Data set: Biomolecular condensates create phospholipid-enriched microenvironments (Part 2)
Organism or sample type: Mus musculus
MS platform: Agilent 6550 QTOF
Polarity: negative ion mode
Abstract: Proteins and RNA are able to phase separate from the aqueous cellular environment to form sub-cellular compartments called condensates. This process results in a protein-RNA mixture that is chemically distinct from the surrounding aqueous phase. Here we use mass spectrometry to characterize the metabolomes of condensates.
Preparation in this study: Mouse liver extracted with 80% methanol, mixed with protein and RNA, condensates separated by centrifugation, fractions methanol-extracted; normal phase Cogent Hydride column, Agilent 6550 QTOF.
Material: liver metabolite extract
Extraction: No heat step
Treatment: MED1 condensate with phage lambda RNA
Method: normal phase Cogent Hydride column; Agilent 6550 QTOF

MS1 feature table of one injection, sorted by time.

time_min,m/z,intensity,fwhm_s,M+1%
1.00,645.020,1.8e4,56,-
1.00,663.020,1.8e4,57,-
1.00,713.023,1.7e4,56,-
1.00,543.016,1.7e4,56,-
1.00,370.997,1.7e4,4,-
1.00,561.016,1.7e4,57,-
1.00,651.021,1.7e4,56,-
1.00,695.022,1.7e4,56,-
1.00,623.014,1.7e4,61,-
1.00,719.023,1.7e4,56,70
1.00,337.006,1.7e4,4,-
1.00,611.018,1.7e4,59,-
1.00,461.012,1.7e4,54,-
1.00,529.013,1.6e4,70,-
1.00,625.020,1.6e4,43,-
1.00,443.012,1.6e4,53,-
1.00,387.008,1.6e4,24,-
1.00,493.013,1.6e4,55,-
1.00,551.015,1.6e4,74,-
1.00,675.026,1.6e4,70,-
1.00,639.021,1.6e4,55,-
1.00,601.018,1.6e4,71,-
1.00,707.025,1.6e4,47,-
1.00,737.024,1.6e4,44,-
1.00,693.022,1.6e4,55,-
1.00,681.020,1.6e4,56,-
1.00,511.013,1.6e4,43,-
1.00,609.018,1.6e4,55,-
1.00,725.025,1.6e4,20,-
1.00,597.016,1.6e4,55,-
1.00,579.015,1.6e4,57,-
1.00,553.010,1.6e4,6,-
1.00,447.010,1.6e4,19,-
1.00,515.014,1.6e4,59,-
1.00,575.017,1.5e4,55,-
1.00,715.025,1.5e4,41,-
1.00,677.023,1.5e4,55,-
1.00,657.023,1.5e4,55,-
1.00,629.018,1.5e4,57,-
1.00,585.013,1.5e4,14,-
1.00,703.024,1.5e4,55,-
1.00,733.025,1.5e4,44,-
1.00,701.022,1.5e4,56,-
1.00,318.996,1.5e4,6,-
1.00,607.020,1.5e4,42,-
1.00,557.018,1.5e4,58,-
1.00,763.025,1.5e4,7,-
1.00,471.004,1.5e4,4,-
1.00,759.028,1.5e4,41,-
1.00,745.025,1.5e4,43,-
1.00,673.020,1.5e4,55,-
1.00,769.026,1.5e4,44,-
1.00,711.023,1.5e4,41,-
1.00,533.015,1.5e4,71,-
1.00,665.022,1.4e4,54,-
1.00,571.016,1.4e4,55,-
1.00,483.013,1.4e4,72,-
1.00,755.025,1.4e4,44,-
1.00,507.017,1.4e4,6,-
1.00,761.026,1.4e4,28,-
1.00,723.024,1.4e4,43,-
1.00,589.018,1.4e4,54,-
1.00,183.034,1.4e4,7,-
1.00,521.012,1.4e4,55,-
1.00,685.020,1.4e4,44,-
1.00,310.001,1.4e4,11,-
1.00,375.004,1.4e4,5,-
1.00,739.026,1.4e4,40,-
1.00,465.012,1.4e4,19,-
1.00,325.002,1.4e4,25,-
1.00,809.032,1.4e4,30,-
1.00,793.028,1.4e4,26,-
1.00,632.024,1.4e4,7,-
1.00,827.031,1.4e4,6,-
1.00,807.030,1.4e4,5,-
1.00,777.028,1.4e4,35,-
1.00,743.025,1.4e4,54,-
1.00,516.018,1.4e4,31,-
1.00,773.028,1.3e4,26,-
1.00,630.024,1.3e4,12,-
1.00,694.027,1.3e4,23,-
1.00,779.028,1.3e4,25,-
1.00,712.027,1.3e4,10,-
1.00,384.013,1.3e4,39,-
1.00,789.029,1.3e4,29,-
1.00,439.007,1.3e4,8,-
1.00,688.026,1.3e4,10,-
1.00,791.030,1.3e4,4,-
1.00,598.020,1.3e4,6,-
1.00,741.026,1.3e4,43,-
1.00,803.031,1.3e4,21,-
1.00,735.026,1.3e4,29,-
1.00,539.017,1.3e4,4,-
1.00,845.030,1.3e4,23,-
1.00,747.027,1.3e4,38,-
1.00,811.029,1.2e4,25,-
1.00,726.028,1.2e4,9,-
1.00,724.028,1.2e4,7,-
1.00,785.030,1.2e4,26,-
1.00,710.025,1.2e4,5,-
1.00,682.027,1.2e4,20,-
1.00,648.025,1.2e4,7,-
1.00,837.032,1.2e4,4,-
1.00,855.033,1.2e4,5,-
1.00,752.031,1.2e4,7,-
1.02,259.001,3.0e4,7,-
1.02,302.996,2.8e4,12,-
1.02,270.986,2.6e4,17,-
1.02,165.020,2.2e4,23,-
1.02,1036.006,1.9e4,19,-
1.02,627.020,1.8e4,44,-
1.02,209.009,1.6e4,19,-
1.02,379.005,1.6e4,74,-
1.02,307.003,1.6e4,36,-
1.02,501.012,1.6e4,6,-
1.02,565.016,1.6e4,71,-
1.02,275.001,1.6e4,13,-
1.02,397.006,1.5e4,7,-
1.02,411.010,1.5e4,53,-
1.02,775.027,1.4e4,20,-
1.02,527.012,1.4e4,69,-
1.02,751.026,1.4e4,43,-
1.02,757.027,1.4e4,42,-
1.02,656.030,1.4e4,6,-
1.02,433.010,1.4e4,72,-
1.02,300.009,1.4e4,13,-
1.02,621.019,1.4e4,52,-
1.02,457.011,1.4e4,53,-
1.02,603.016,1.4e4,43,-
1.02,662.034,1.4e4,9,-
1.02,395.000,1.3e4,14,-
1.02,556.020,1.3e4,14,-
1.02,264.993,1.3e4,6,-
1.02,783.029,1.3e4,26,-
1.02,489.013,1.3e4,57,-
1.02,256.985,1.3e4,6,-
1.02,576.023,1.3e4,10,-
1.02,566.016,1.3e4,5,-
1.02,833.033,1.2e4,5,-
1.02,498.018,1.2e4,26,-
1.02,825.030,1.2e4,6,-
1.02,612.024,1.2e4,17,-
1.02,847.034,1.2e4,14,-
1.02,805.030,1.2e4,6,-
1.04,218.988,4.2e4,46,-
1.04,169.017,3.4e4,15,-
1.04,157.955,3.0e4,7,-
1.04,235.954,2.7e4,22,-
1.04,245.987,2.3e4,14,-
1.04,297.002,1.7e4,73,-
1.04,356.172,1.6e4,14,-
1.04,312.997,1.6e4,9,-
1.04,658.036,1.4e4,15,-
1.04,801.028,1.3e4,35,-
1.04,466.016,1.3e4,38,-
1.04,806.032,1.3e4,8,-
1.04,289.001,1.3e4,4,-
1.04,652.028,1.2e4,12,-
1.05,472.124,4.7e4,16,-
1.05,155.002,4.1e4,10,-
1.05,403.066,4.0e4,17,-
1.05,540.334,3.8e4,4,-
1.05,361.997,3.3e4,7,-
1.05,397.070,3.1e4,9,-
1.05,216.854,2.8e4,4,-
1.05,241.073,2.2e4,5,-
1.05,200.004,2.2e4,15,-
1.05,234.921,2.1e4,4,-
1.05,238.984,2.0e4,4,-
1.05,632.091,1.7e4,4,-
1.05,374.050,1.7e4,10,-
1.05,255.089,1.5e4,5,-
1.05,292.008,1.4e4,8,-
1.07,138.985,4.6e4,16,-
1.07,117.929,3.8e4,9,-
1.07,100.934,3.1e4,23,-
1.07,140.986,3.0e4,15,-
1.07,153.999,2.4e4,12,-
1.07,132.923,2.4e4,24,-
1.07,153.002,2.2e4,12,-
1.07,172.958,2.0e4,5,-
1.07,389.010,1.9e4,14,-
1.07,484.124,1.9e4,11,-
1.07,349.096,1.8e4,12,-
1.07,574.242,1.8e4,9,-
1.07,463.098,1.7e4,12,-
1.07,607.131,1.7e4,5,-
1.07,443.108,1.6e4,9,-
1.07,363.008,1.6e4,50,-
1.07,334.063,1.5e4,13,-
1.07,232.983,1.5e4,9,-
1.07,588.259,1.5e4,8,-
1.07,406.018,1.4e4,19,-
1.07,214.968,1.4e4,6,-
1.07,567.298,1.3e4,7,-
1.07,494.258,1.3e4,5,-
1.07,360.001,1.2e4,14,-
1.09,393.192,4.0e4,13,-
1.09,309.102,3.8e4,11,-
1.09,415.076,2.9e4,12,-
1.09,185.014,2.4e4,12,-
1.09,501.179,2.4e4,5,-
1.09,696.026,1.8e4,16,-
1.09,361.012,1.5e4,8,-
1.09,698.022,1.4e4,17,-
1.09,451.010,1.3e4,11,-
1.09,231.997,1.3e4,10,-
1.10,363.182,3.8e4,10,-
1.10,515.270,3.0e4,8,-
1.10,324.010,1.6e4,6,-
1.10,292.012,1.4e4,5,-
1.10,674.029,1.3e4,20,-
1.12,347.187,4.7e4,7,-
1.12,242.996,4.5e4,16,-
1.12,94.995,3.5e4,12,-
1.12,1157.591,2.0e4,4,-
1.12,445.096,2.0e4,10,-
1.12,202.998,1.8e4,21,-
1.12,689.023,1.4e4,33,-
1.12,337.011,1.2e4,9,-
1.14,841.501,4.6e4,7,50
1.14,122.976,3.1e4,14,-
1.14,839.486,2.6e4,5,-
1.14,242.033,2.0e4,12,-
1.14,649.069,1.3e4,11,-
1.14,223.025,1.2e4,9,-
1.14,676.031,1.1e4,7,-
1.15,155.866,3.6e4,22,-
1.15,843.515,2.0e4,5,-
1.15,39.004,1.9e4,27,-
1.15,433.068,1.8e4,14,-
1.15,815.486,1.8e4,4,-
1.15,234.005,1.7e4,20,-
1.15,228.017,1.7e4,10,-
1.15,819.029,1.2e4,23,-
1.17,234.995,2.3e4,46,-
1.17,508.047,1.9e4,12,-
1.17,815.030,1.3e4,17,-
1.17,825.029,1.2e4,18,-
1.17,851.030,1.2e4,11,-
1.17,821.030,1.2e4,15,-
1.17,869.033,1.2e4,6,-
1.17,855.031,1.1e4,6,-
1.17,626.027,1.1e4,8,-
1.19,449.099,4.3e4,13,-
1.19,793.501,3.5e4,8,45
1.19,200.992,2.7e4,15,-
1.19,791.486,2.4e4,7,-
1.19,419.078,1.6e4,13,-
1.19,471.013,1.3e4,10,-
1.19,362.005,1.2e4,6,-
1.19,514.020,1.1e4,9,-
1.19,662.027,1.1e4,11,-
1.20,245.012,4.2e4,13,-
1.20,814.337,3.2e4,7,43
1.20,795.516,2.3e4,8,-
1.20,126.905,2.2e4,18,-
1.20,843.291,1.9e4,6,-
1.20,373.084,1.6e4,12,-
1.20,795.027,1.4e4,31,-
1.20,553.012,1.4e4,49,-
1.20,235.997,1.3e4,16,-
1.20,791.029,1.3e4,14,-
1.20,285.999,1.3e4,10,-
1.20,835.031,1.2e4,8,-
1.22,261.009,4.2e4,18,-
1.22,246.994,3.5e4,14,-
1.22,435.083,3.3e4,13,-
1.22,183.004,3.2e4,7,-
1.22,243.028,3.0e4,13,-
1.22,997.585,2.7e4,5,-
1.22,649.018,1.6e4,56,-
1.22,697.024,1.4e4,43,-
1.22,653.022,1.4e4,38,-
1.22,329.022,1.3e4,5,-
1.22,837.030,1.2e4,11,-
1.24,317.034,2.9e4,12,-
1.24,431.088,2.4e4,21,-
1.24,173.057,2.4e4,16,-
1.24,416.087,2.0e4,11,-
1.24,838.404,1.9e4,7,-
1.24,509.007,1.8e4,74,-
1.24,484.274,1.8e4,4,-
1.24,574.225,1.7e4,4,-
1.24,351.010,1.5e4,51,-
1.24,763.025,1.5e4,30,-
1.24,721.025,1.5e4,43,-
1.24,270.002,1.5e4,22,-
1.24,556.248,1.5e4,5,-
1.24,330.162,1.4e4,18,-
1.24,771.029,1.4e4,24,-
1.24,331.003,1.3e4,28,-
1.24,371.007,1.3e4,9,-
1.24,767.027,1.3e4,29,-
1.24,496.018,1.3e4,8,-
1.24,807.030,1.3e4,19,-
1.24,839.031,1.2e4,10,-
1.24,833.029,1.2e4,13,-
1.24,805.029,1.2e4,15,-
1.24,859.034,1.2e4,9,-
1.24,524.017,1.2e4,8,-
1.24,829.032,1.1e4,14,-
1.24,871.032,1.1e4,9,-
1.25,572.221,3.4e4,8,-
1.25,117.019,3.3e4,21,-
1.25,771.517,3.2e4,11,50
1.25,328.169,2.6e4,33,-
1.25,89.025,2.5e4,20,-
1.25,769.502,2.3e4,10,-
1.25,135.971,2.0e4,22,-
1.25,495.014,1.8e4,71,-
1.25,330.003,1.6e4,42,-
1.25,437.007,1.6e4,64,-
1.25,513.014,1.6e4,66,-
1.25,339.011,1.6e4,37,-
1.25,222.951,1.5e4,5,-
1.25,773.532,1.5e4,9,-
1.25,138.892,1.5e4,16,-
1.25,717.022,1.4e4,43,-
1.25,647.020,1.4e4,54,-
1.25,348.007,1.3e4,10,-
1.25,218.007,1.2e4,10,-
1.25,843.031,1.2e4,9,-
1.25,600.022,1.2e4,9,-
1.25,823.031,1.2e4,14,-
1.25,598.022,1.1e4,10,-
1.25,558.020,1.1e4,9,-
1.27,692.339,3.5e4,5,-
1.27,196.994,1.4e4,11,-
1.27,507.015,1.4e4,13,-
1.27,688.026,1.1e4,8,-
1.27,448.016,1.1e4,10,-
1.29,809.563,3.7e4,6,-
1.29,658.238,3.3e4,5,-
1.29,820.496,2.7e4,5,-
1.29,716.298,2.4e4,4,-
1.29,580.215,2.3e4,4,-
1.29,742.333,2.1e4,4,-
1.29,730.294,1.9e4,4,-
1.29,419.008,1.7e4,68,-
1.29,264.997,1.6e4,34,-
1.29,718.259,1.5e4,4,-
1.29,675.476,1.4e4,4,-
1.29,272.002,1.4e4,32,-
1.29,519.013,1.4e4,62,-
1.29,781.027,1.4e4,18,-
1.30,358.998,3.4e4,160,-
1.30,935.318,2.5e4,6,60
1.30,423.008,2.2e4,97,-
1.30,702.264,1.9e4,4,-
1.30,651.474,1.8e4,5,-
1.30,653.489,1.7e4,5,-
1.30,225.002,1.4e4,23,-
1.30,547.012,1.4e4,45,-
1.30,913.036,1.2e4,5,-
1.32,294.987,3.8e4,176,-
1.32,495.304,3.4e4,5,-
1.32,376.991,3.4e4,154,-
1.32,621.306,3.3e4,4,-
1.32,801.989,3.2e4,4,-
1.32,776.968,2.7e4,7,-
1.32,627.476,2.4e4,6,-
1.32,467.007,2.3e4,70,-
1.32,403.000,2.1e4,27,-
1.32,485.004,2.0e4,58,-
1.32,426.994,2.0e4,46,-
1.32,453.000,1.9e4,39,-
1.32,455.010,1.9e4,80,-
1.32,931.038,1.8e4,8,-
1.32,407.010,1.7e4,61,-
1.32,629.485,1.6e4,5,-
1.32,497.014,1.5e4,38,-
1.32,289.005,1.5e4,36,-
1.32,190.999,1.5e4,6,-
1.32,955.981,1.3e4,7,-
1.34,564.344,3.5e4,6,-
1.34,435.003,2.5e4,84,-
1.34,405.010,2.2e4,31,-
1.34,421.005,1.5e4,27,-
1.34,915.038,1.1e4,4,-
1.35,595.448,3.6e4,5,-
1.35,571.521,2.0e4,13,-
1.35,231.017,1.9e4,14,-
1.35,326.026,1.7e4,7,-
1.35,613.568,1.7e4,9,-
1.35,599.552,1.6e4,26,-
1.35,394.995,1.6e4,33,-
1.35,188.000,1.6e4,9,-
1.35,313.002,1.5e4,14,-
1.35,302.010,1.5e4,45,-
1.35,641.598,1.4e4,9,-
1.35,627.583,1.4e4,9,-
1.35,262.999,1.4e4,9,-
1.35,471.007,1.4e4,24,-
1.35,439.002,1.3e4,7,-
1.35,817.029,1.2e4,19,-
1.35,394.004,1.1e4,6,-
1.37,501.443,2.8e4,5,-
1.37,543.489,2.4e4,11,-
1.37,242.990,2.3e4,19,-
